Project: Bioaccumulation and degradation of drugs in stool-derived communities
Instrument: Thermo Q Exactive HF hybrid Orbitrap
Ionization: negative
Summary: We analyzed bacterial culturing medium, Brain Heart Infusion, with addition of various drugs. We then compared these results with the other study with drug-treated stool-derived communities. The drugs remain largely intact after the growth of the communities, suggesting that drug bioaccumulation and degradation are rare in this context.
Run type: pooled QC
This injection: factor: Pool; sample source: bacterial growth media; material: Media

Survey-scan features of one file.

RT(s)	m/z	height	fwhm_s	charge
133	233.060	1.5e5	3	-
133	257.114	1.4e5	2	-
133	564.260	1.5e6	2	1
133	356.129	1.2e6	3	1
133	177.040	1.0e6	3	-
133	392.106	1.0e6	3	-
133	463.197	8.8e5	2	-
133	427.220	7.7e5	3	-
133	132.945	6.8e5	3	-
133	159.845	6.6e5	4	-
133	210.931	6.3e5	2	-
133	482.298	5.9e5	2	-
133	166.017	5.0e5	2	-
133	230.153	4.4e5	3	-
133	272.125	4.2e5	3	-
133	407.113	3.8e5	2	-
133	230.067	3.7e5	5	-
133	338.128	3.6e5	2	-
133	394.102	3.3e5	3	-
133	227.033	3.2e5	2	-
133	170.833	3.1e5	2	-
133	465.194	3.1e5	2	-
133	289.141	3.1e5	2	-
133	132.867	2.9e5	6	-
133	319.094	2.7e5	2	-
133	301.070	2.7e5	3	-
133	168.832	2.6e5	4	-
133	348.193	2.5e5	3	-
133	469.230	2.4e5	3	-
133	157.862	2.4e5	4	-
133	185.031	2.3e5	3	-
133	358.088	2.0e5	2	-
133	322.111	1.9e5	2	-
133	83.530	1.8e5	2	-
133	66.283	1.8e5	3	-
133	359.147	1.8e5	5	-
133	74.535	1.8e5	3	-
133	551.285	1.7e5	2	-
133	372.156	1.7e5	2	-
133	353.112	1.6e5	5	-
133	256.130	1.5e5	2	-
133	266.129	1.5e5	3	-
133	74.536	1.4e5	3	-
133	427.185	1.4e6	5	1
133	417.218	8.9e5	2	-
133	687.421	8.6e5	3	1
133	155.865	7.6e5	4	-
133	557.331	6.7e5	1	-
133	183.015	4.3e5	3	-
133	136.891	4.2e5	3	-
133	185.165	4.1e5	3	-
133	285.076	3.0e5	2	-
133	651.326	2.8e5	3	-
133	66.284	2.0e5	3	-
133	254.151	1.7e5	3	-
133	269.037	1.7e5	3	-
133	300.075	1.7e5	2	-
133	146.045	1.6e5	5	-
133	504.224	1.6e5	3	-
133	479.265	1.6e5	5	-
133	270.146	1.6e5	3	-
133	132.071	1.3e5	2	-
133	308.102	1.3e5	4	-
134	153.868	1.2e6	4	-
134	453.195	7.4e5	3	-
134	290.139	7.4e5	2	-
134	372.144	4.8e5	2	-
134	326.115	4.4e5	3	-
134	174.946	3.6e5	3	-
134	274.141	2.5e5	3	-
134	264.099	2.1e5	3	-
134	83.529	1.6e5	3	-
134	455.191	1.5e5	4	-
134	393.214	1.4e5	3	-
134	134.894	1.2e6	3	-
134	314.063	5.6e5	4	-
134	332.126	5.2e5	3	-
134	368.102	5.1e5	5	-
134	327.135	4.7e5	3	-
134	261.055	3.1e5	3	-
134	154.868	1.7e5	2	-
134	115.920	1.6e5	4	-
134	111.008	1.5e5	5	-
135	82.971	1.2e6	3	-
135	329.127	1.1e6	3	1
135	70.945	6.2e5	3	-
135	72.942	5.0e5	3	-
135	87.972	4.3e5	2	-
135	142.972	4.1e5	3	-
135	140.975	3.9e5	3	-
135	193.979	2.8e5	2	-
135	89.969	2.5e5	2	-
135	144.969	1.9e5	2	-
135	215.082	3.3e5	2	-
136	117.018	1.5e6	5	-
136	315.057	1.1e6	3	-
136	328.094	9.1e5	2	-
136	200.067	8.8e5	2	-
136	221.024	7.6e5	2	-
136	238.041	6.3e5	2	-
136	170.057	5.2e5	2	-
136	373.177	4.8e5	2	-
136	334.177	4.8e5	3	-
136	212.056	3.0e5	2	-
136	129.038	2.7e5	5	-
136	156.847	2.6e5	2	-
136	183.082	2.5e5	4	-
136	134.865	1.9e5	6	-
136	134.943	1.9e5	3	-
136	186.077	1.5e5	2	-
136	286.141	1.5e6	2	-
136	205.839	1.5e6	2	-
136	207.836	1.2e6	2	-
136	245.114	8.8e5	2	-
136	164.873	7.1e5	2	-
136	488.262	7.0e5	2	-
136	362.185	6.8e5	2	-
136	370.154	6.6e5	2	1
136	300.157	6.3e5	2	-
136	299.102	6.1e5	2	-
136	231.098	6.1e5	2	-
136	423.181	5.8e5	2	-
136	527.192	5.3e5	2	-
136	217.030	5.3e5	5	-
136	407.152	5.2e5	2	-
136	247.049	5.1e5	2	-
136	254.067	5.1e5	2	-
136	152.002	4.4e5	2	-
136	330.167	4.2e5	2	-
136	228.037	4.1e5	2	-
136	320.102	3.8e5	2	-
136	239.044	3.7e5	2	-
136	462.246	3.4e5	2	-
136	209.833	3.3e5	1	-
136	483.246	3.0e5	5	-
136	449.181	3.0e5	2	-
136	309.109	2.9e5	2	-
136	253.827	2.8e5	1	-
136	491.215	2.8e5	2	-
136	425.193	2.8e5	5	-
136	221.033	2.7e5	1	-
136	247.076	2.6e5	2	-
136	413.204	2.5e5	3	-
136	112.040	2.4e5	2	-
136	245.078	2.1e5	2	-
136	328.151	1.5e5	5	-
136	203.799	1.5e5	2	-
136	443.288	1.4e5	2	-
136	247.039	1.4e5	2	-
136	405.155	1.5e6	2	-
136	190.018	1.5e6	2	-
136	182.031	1.3e6	2	-
136	369.178	1.3e6	2	-
136	252.057	9.6e5	2	-
136	366.180	9.3e5	2	-
136	231.932	7.2e5	1	-
136	316.151	6.5e5	2	-
136	495.206	4.4e5	2	-
136	368.177	3.7e5	1	-
136	61.987	3.4e5	3	-
136	252.112	2.6e5	2	-
136	415.202	2.3e5	5	-
136	301.141	2.0e5	2	-
136	529.190	1.8e5	2	-
136	451.178	1.5e5	3	-
136	406.209	1.5e5	2	-
136	192.066	1.4e5	4	-
137	314.209	1.2e6	2	-
137	215.067	7.5e5	2	-
137	466.231	5.8e5	2	-
137	239.059	4.8e5	2	-
137	457.163	4.4e5	2	-
137	332.165	3.0e5	3	-
137	88.003	1.8e5	6	-
137	222.088	1.6e5	2	-
137	551.321	4.9e5	5	1
137	95.807	3.6e5	2	-
137	116.050	2.8e5	2	-
137	216.135	2.7e5	2	-
137	196.072	2.6e5	4	-
137	236.104	2.4e5	2	-
137	144.066	1.9e5	24	-
138	118.930	1.5e6	2	-
138	467.191	1.0e6	2	1
138	406.118	1.0e6	2	-
138	445.129	9.9e5	2	-
138	238.004	9.8e5	2	-
138	184.072	8.2e5	3	-
138	316.140	6.5e5	1	-
138	165.068	5.2e5	2	-
138	241.038	4.2e5	2	-
138	240.001	4.2e5	2	-
138	360.977	4.1e5	2	-
138	208.114	3.7e5	2	-
138	249.088	3.2e5	2	-
138	310.002	2.8e5	2	-
138	321.966	2.4e5	2	-
138	371.005	1.4e6	2	1
138	417.226	1.3e6	2	1
138	151.060	1.2e6	2	-
138	120.927	5.4e5	3	-
138	210.077	4.3e5	2	-
138	454.967	4.0e5	2	-
138	535.030	3.4e5	2	-
138	238.131	3.3e5	3	-
138	62.009	2.0e5	2	-
138	62.008	1.9e5	2	-
138	292.075	1.7e5	2	-
138	291.147	1.2e6	3	1
138	499.918	6.1e5	2	-
138	242.078	4.9e5	3	-
138	257.162	3.4e5	2	-
138	303.167	3.3e5	2	-
138	288.084	3.3e5	3	-
138	583.879	3.0e5	2	-
138	342.178	2.3e5	2	-
138	543.191	2.0e5	2	-
138	667.841	1.8e5	2	-
138	501.916	1.7e5	2	-
138	392.194	1.6e5	2	-
138	384.154	1.6e5	3	-
138	92.006	1.3e5	12	-
139	363.179	1.1e6	3	-
139	397.246	7.5e5	4	1
139	431.230	6.0e5	3	-
139	409.184	5.7e5	3	-
139	410.170	3.7e5	4	-
139	337.152	3.3e5	2	-
139	214.919	2.9e5	3	-
139	288.851	2.2e5	4	-
139	372.812	2.0e5	3	-
139	291.099	8.6e5	3	-
139	247.112	6.5e5	3	-
139	298.010	5.4e5	2	-
139	425.205	5.4e5	3	-
139	381.972	5.3e5	2	-
139	370.815	3.3e5	3	-
139	465.933	3.1e5	2	-
139	549.895	2.7e5	2	-
139	716.690	2.5e5	2	-
139	454.777	2.2e5	3	-
139	153.031	1.9e5	2	-
139	375.060	1.7e5	2	-
139	300.135	1.6e5	4	-
139	456.774	1.5e5	3	-
139	383.970	1.4e5	2	-
140	464.805	1.4e6	3	1
140	261.124	1.2e6	3	1
140	548.767	9.5e5	3	-
140	632.729	5.4e5	2	-
140	550.765	3.9e5	3	-
140	634.727	2.8e5	2	-
140	633.856	2.1e5	2	-
140	538.738	1.5e5	3	-
140	279.084	1.4e5	2	-
140	345.086	1.4e5	2	-
140	299.138	7.4e5	3	-
140	243.062	5.3e5	3	1
140	200.067	4.5e5	3	-
140	224.115	3.7e5	2	-
140	170.057	2.9e5	2	-
140	176.092	1.9e5	3	-
140	211.082	1.5e5	3	-
140	439.220	1.4e5	3	-
140	318.158	1.0e6	2	-
140	197.066	7.5e5	4	-
140	429.218	4.2e5	3	1
140	468.148	2.5e5	3	1
140	282.156	2.3e5	3	-
140	196.947	2.1e5	5	-
140	141.066	1.5e5	2	-
141	310.151	1.0e6	2	-
141	311.102	9.3e5	3	1
141	293.151	6.9e5	4	1
141	332.165	5.2e5	3	-
141	364.163	2.9e5	2	-
141	389.194	2.1e5	3	-
141	395.063	1.5e5	3	-
141	312.095	1.3e5	5	-
141	333.178	5.5e5	2	-
141	287.173	4.9e5	2	-
141	237.099	3.4e5	2	-
141	498.203	1.3e5	3	-
142	344.219	1.3e6	5	1
142	210.124	6.3e5	2	-
142	146.938	4.2e5	10	-
142	185.045	3.9e5	2	-
142	228.137	1.9e5	3	-
142	147.066	1.5e5	7	-
142	190.928	7.5e5	6	-
142	210.088	6.1e5	2	-
142	361.107	5.9e5	3	1
142	357.215	5.5e5	3	1
142	360.131	5.5e5	2	-
142	491.194	4.6e5	2	1
142	364.188	4.2e5	3	1
142	274.023	3.5e5	2	-
142	362.176	3.0e5	3	-
142	94.994	2.0e5	9	-
142	279.099	2.0e5	2	-
142	136.076	1.9e5	1	-
142	194.012	1.9e5	2	-
142	165.022	1.8e5	3	-
142	263.117	1.8e5	3	-
142	424.122	1.7e5	2	-
142	359.979	1.6e5	3	-
142	230.012	1.6e5	2	-
142	218.103	1.5e5	2	-
142	140.985	1.4e5	3	-
142	123.056	1.4e5	1	-
142	232.119	1.4e5	3	-
142	477.284	1.3e5	3	-
142	239.078	1.3e5	6	-
143	265.989	1.4e6	2	1
143	527.247	1.1e6	2	1
143	113.024	1.1e6	3	1
143	71.013	7.6e5	3	-
143	229.083	6.4e5	2	-
143	336.170	5.5e5	2	-
143	406.105	5.1e5	2	-
143	360.099	4.4e5	3	-
143	201.088	4.4e5	2	-
143	348.160	4.1e5	3	-
143	448.230	4.0e5	3	-
143	180.899	4.0e5	2	-
143	401.241	3.7e5	2	-
143	377.194	3.6e5	3	-
143	128.071	3.1e5	3	-
143	172.061	3.1e5	2	-
143	272.125	3.0e5	3	-
143	334.177	3.0e5	2	-
143	284.071	2.8e5	2	-
143	537.305	2.6e5	3	-
143	399.188	2.4e5	3	-
143	385.246	2.2e5	2	-
143	242.052	2.2e5	2	-
143	231.098	2.2e5	2	-
143	454.267	2.1e5	3	-
143	240.099	1.9e5	2	-
143	94.980	1.9e5	3	-
143	338.167	1.9e5	2	-
143	389.183	1.7e5	1	-
143	415.256	1.6e5	2	-
143	440.252	1.6e5	7	-
143	286.141	1.6e5	3	-
143	346.162	1.5e5	3	-
143	409.165	1.4e5	2	-
143	170.870	1.4e5	2	-
143	224.023	1.3e5	3	-
143	390.152	1.3e5	2	-
143	266.088	8.8e5	2	-
143	256.059	8.7e5	2	-
143	254.067	7.6e5	2	1
143	545.283	7.4e5	3	1
143	189.040	5.5e5	2	-
143	480.257	4.6e5	3	1
143	350.172	4.3e5	2	1
143	366.046	4.1e5	2	-
143	354.126	3.7e5	2	-
143	220.082	3.5e5	3	-
143	501.305	3.3e5	2	-
143	275.089	3.0e5	2	-
143	371.230	3.0e5	3	-
143	324.193	2.8e5	3	-
143	258.056	2.7e5	2	-
143	243.146	2.3e5	3	-
143	311.108	2.2e5	1	-
143	615.315	2.2e5	2	-
143	317.021	2.2e5	2	-
143	235.072	2.2e5	2	-
143	352.164	2.2e5	2	-
143	174.077	1.8e5	3	-
143	413.241	1.6e5	2	-
143	429.272	1.5e5	2	-
143	461.241	1.4e5	3	-
143	334.076	1.4e5	3	-
143	174.040	1.2e6	2	-
143	551.284	9.9e5	2	1
143	296.099	9.2e5	2	-
143	279.135	8.7e5	3	1
143	356.183	6.3e5	4	-
143	364.128	6.0e5	3	1
143	575.340	5.5e5	4	1
143	819.427	5.4e5	2	1
143	387.150	4.6e5	2	-
143	201.124	4.3e5	2	-
143	399.164	4.2e5	2	-
143	395.167	3.3e5	2	-
143	283.069	3.1e5	2	-
143	453.236	2.5e5	2	-
143	313.114	2.4e5	6	-
143	427.257	2.3e5	3	-
143	452.216	1.5e5	2	-
143	264.055	1.4e5	3	-
144	188.056	7.8e5	6	-
144	241.094	5.4e5	4	-
144	393.200	5.0e5	2	-
144	633.326	4.0e5	4	-
144	298.177	2.5e5	5	-
144	420.235	1.9e5	2	-
